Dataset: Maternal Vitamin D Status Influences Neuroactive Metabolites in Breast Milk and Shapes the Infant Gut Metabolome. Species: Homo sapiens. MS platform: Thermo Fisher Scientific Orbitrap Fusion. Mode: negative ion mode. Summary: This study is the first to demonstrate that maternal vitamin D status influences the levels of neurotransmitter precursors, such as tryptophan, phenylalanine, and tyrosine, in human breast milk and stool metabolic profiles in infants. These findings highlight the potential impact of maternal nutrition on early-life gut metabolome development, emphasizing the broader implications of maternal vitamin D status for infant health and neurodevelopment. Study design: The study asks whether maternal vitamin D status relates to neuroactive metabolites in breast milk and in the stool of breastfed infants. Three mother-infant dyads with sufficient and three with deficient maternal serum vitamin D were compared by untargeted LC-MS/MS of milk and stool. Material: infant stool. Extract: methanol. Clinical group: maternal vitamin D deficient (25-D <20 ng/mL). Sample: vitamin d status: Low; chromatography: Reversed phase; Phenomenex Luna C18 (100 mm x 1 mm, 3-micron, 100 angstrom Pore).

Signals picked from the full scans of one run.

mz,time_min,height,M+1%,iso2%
217.030,2.08,2.9e4,-,-
267.036,2.08,2.8e4,14,-
177.041,2.09,1.1e5,6,6
181.072,2.09,5.9e4,-,-
431.104,2.09,3.2e4,-,-
193.035,2.09,3.1e4,-,-
175.025,2.09,2.8e4,-,-
342.112,2.09,2.5e4,-,-
211.082,2.09,2.0e4,-,-
129.019,2.10,2.2e4,-,-
393.042,2.10,1.8e4,-,-
158.082,2.11,1.0e5,-,-
129.056,2.11,6.0e4,-,-
405.125,2.11,2.8e4,-,-
141.019,2.11,1.6e4,-,-
225.070,2.12,2.9e4,-,-
360.123,2.12,1.9e4,17,-
269.088,2.12,1.9e4,-,-
149.046,2.13,8.8e4,-,-
114.028,2.13,1.7e4,-,-
268.068,2.13,1.6e4,-,-
225.055,2.14,3.1e4,-,-
117.019,2.15,5.0e4,-,-
339.141,2.15,4.7e4,-,-
325.125,2.15,1.7e4,-,-
323.098,2.15,1.6e4,-,-
151.061,2.16,2.0e4,-,-
158.082,2.19,1.0e5,-,-
135.030,2.20,3.5e4,-,-
591.197,2.21,2.7e4,25,-
544.189,2.23,4.7e4,23,-
531.157,2.24,9.4e4,23,-
264.073,2.25,5.8e4,-,-
305.099,2.25,4.0e4,14,-
572.183,2.25,3.2e4,-,-
575.146,2.25,2.4e4,26,-
434.069,2.25,1.8e4,-,-
485.151,2.25,1.6e4,-,-
409.135,2.26,5.9e4,18,-
549.167,2.26,4.7e4,-,-
133.293,2.26,1.9e4,-,-
367.124,2.26,1.6e4,-,-
268.092,2.27,4.8e4,14,-
142.051,2.27,4.4e4,-,-
100.040,2.27,1.7e4,-,-
382.135,2.28,3.9e4,-,-
135.030,2.28,4.8e4,-,-
160.062,2.28,3.0e4,-,-
357.104,2.30,5.1e4,-,-
441.173,2.30,2.5e4,-,-
427.146,2.30,2.0e4,-,-
266.097,2.30,1.8e4,-,-
253.093,2.31,6.0e4,-,-
163.061,2.31,5.7e4,-,-
145.051,2.31,3.4e4,-,-
400.146,2.31,1.6e4,-,-
129.056,2.33,5.0e4,-,-
207.051,2.34,5.3e4,13,-
117.929,2.34,3.3e4,-,-
429.144,2.34,5.8e4,-,-
117.929,2.36,3.8e4,-,-
592.209,2.36,1.6e4,-,-
158.082,2.38,1.0e5,-,-
105.019,2.38,5.8e4,-,-
127.040,2.38,4.9e4,-,-
326.109,2.38,2.9e4,11,-
222.098,2.38,4.6e4,10,-
489.172,2.38,4.5e4,-,-
294.120,2.38,2.7e4,-,-
593.193,2.38,1.9e4,25,-
604.209,2.38,1.9e4,-,-
633.224,2.39,1.1e5,-,-
255.072,2.39,1.0e5,11,-
523.144,2.39,5.2e4,22,35
149.046,2.39,4.7e4,-,-
528.194,2.39,4.0e4,-,-
649.219,2.39,3.4e4,-,-
103.040,2.39,2.8e4,-,-
401.130,2.39,2.6e4,-,-
205.072,2.39,2.0e4,-,-
258.056,2.39,1.9e4,-,-
268.104,2.39,1.5e4,-,-
143.035,2.40,1.1e5,-,-
127.040,2.40,5.8e4,-,-
239.077,2.40,4.3e4,-,-
247.082,2.40,1.5e4,-,-
129.056,2.40,6.6e4,-,-
131.035,2.40,4.6e4,-,-
187.109,2.40,2.7e4,13,-
112.986,2.42,3.8e4,-,-
576.204,2.43,4.4e4,-,-
412.146,2.44,5.5e4,18,-
634.228,2.44,3.0e4,28,-
180.059,2.45,8.0e4,-,-
117.929,2.45,6.9e4,-,-
149.046,2.45,4.6e4,-,-
105.019,2.45,1.9e4,-,-
114.934,2.46,3.4e4,-,-
646.129,2.47,2.4e4,-,-
131.035,2.48,4.3e4,-,-
114.934,2.50,3.7e4,-,-
195.051,2.51,6.1e4,-,-
165.040,2.51,5.2e4,-,-
412.031,2.51,5.1e4,17,-
453.057,2.51,3.5e4,16,-
130.944,2.51,1.7e4,-,-
131.035,2.52,4.1e4,-,-
117.929,2.53,9.9e4,-,-
135.030,2.53,5.1e4,-,-
115.921,2.53,3.1e4,-,-
277.973,2.54,8.0e4,-,-
256.059,2.54,6.0e4,-,-
100.934,2.54,1.9e4,-,-
278.981,2.54,1.8e4,-,-
101.024,2.55,1.1e5,-,-
145.051,2.55,1.1e5,-,-
338.018,2.55,5.6e4,9,-
396.036,2.56,7.8e4,-,-
323.978,2.56,4.3e4,-,-
437.062,2.57,3.6e4,-,-
189.063,2.57,2.0e4,-,-
443.050,2.57,1.6e4,-,-
617.133,2.57,1.6e4,-,-
262.982,2.57,1.6e4,-,-
117.929,2.57,1.1e5,-,-
365.005,2.58,4.3e4,-,-
517.141,2.58,2.3e4,21,-
318.999,2.58,2.0e4,-,-
601.159,2.59,2.2e4,-,-
355.088,2.62,3.3e4,-,-
586.083,2.62,5.2e4,52,-
174.956,2.63,1.7e4,-,-
380.041,2.64,8.5e4,-,-
129.056,2.65,6.6e4,-,-
114.934,2.65,4.7e4,-,-
121.029,2.65,3.4e4,-,-
632.089,2.65,3.2e4,29,-
407.908,2.65,1.7e4,-,-
192.929,2.66,1.8e4,-,-
307.984,2.67,9.8e4,-,-
533.196,2.67,1.6e4,-,-
231.932,2.67,1.5e4,-,-
118.927,2.68,2.7e4,-,-
203.936,2.68,2.2e4,-,-
352.853,2.68,1.8e4,-,-
233.931,2.68,1.7e4,-,-
396.114,2.68,5.4e4,17,-
207.931,2.68,4.7e4,-,-
145.931,2.68,4.6e4,-,-
190.928,2.68,4.2e4,-,-
112.986,2.69,4.1e4,-,-
283.103,2.69,2.0e4,-,-
268.076,2.69,1.5e4,-,-
117.019,2.70,4.4e4,-,-
158.082,2.71,1.1e5,-,-
113.024,2.71,3.4e4,-,-
267.072,2.72,1.1e5,-,-
146.939,2.72,2.7e4,-,-
145.051,2.73,8.5e4,-,-
105.019,2.75,4.0e4,-,-
275.957,2.75,1.8e4,-,-
606.654,2.75,1.6e4,25,-
207.051,2.76,9.2e4,7,-
308.086,2.77,7.5e4,-,-
525.079,2.78,5.7e4,-,-
541.074,2.78,4.9e4,20,-
634.220,2.78,4.4e4,-,-
410.023,2.78,3.7e4,-,-
539.058,2.78,1.7e4,18,-
529.189,2.79,6.4e4,20,-
437.026,2.79,2.2e4,-,-
170.046,2.80,5.2e4,-,-
515.563,2.80,3.0e4,59,-
308.033,2.80,1.9e4,-,-
158.082,2.81,8.7e4,-,-
129.056,2.81,5.2e4,-,-
308.140,2.81,1.7e4,-,-
502.141,2.81,1.8e4,-,-
308.165,2.82,1.9e4,-,-
639.186,2.82,1.6e4,-,-
516.157,2.83,4.5e4,-,-
117.019,2.83,3.7e4,-,-
308.082,2.83,3.5e4,-,-
309.091,2.83,2.2e4,-,-
291.091,2.83,1.8e4,-,-
129.056,2.84,4.9e4,-,-
105.019,2.85,4.3e4,-,-
309.621,2.85,4.2e4,-,-
306.587,2.85,4.1e4,-,-
571.199,2.85,2.4e4,-,-
424.040,2.85,1.9e4,-,-
338.109,2.86,2.0e4,-,-
615.189,2.86,1.9e4,-,-
133.014,2.87,8.0e4,-,-
170.046,2.87,6.0e4,-,-
617.234,2.87,2.1e4,-,-
617.229,2.87,1.5e4,-,-
262.093,2.88,2.6e4,-,-
311.106,2.88,3.9e4,-,-
308.137,2.88,2.3e4,-,-
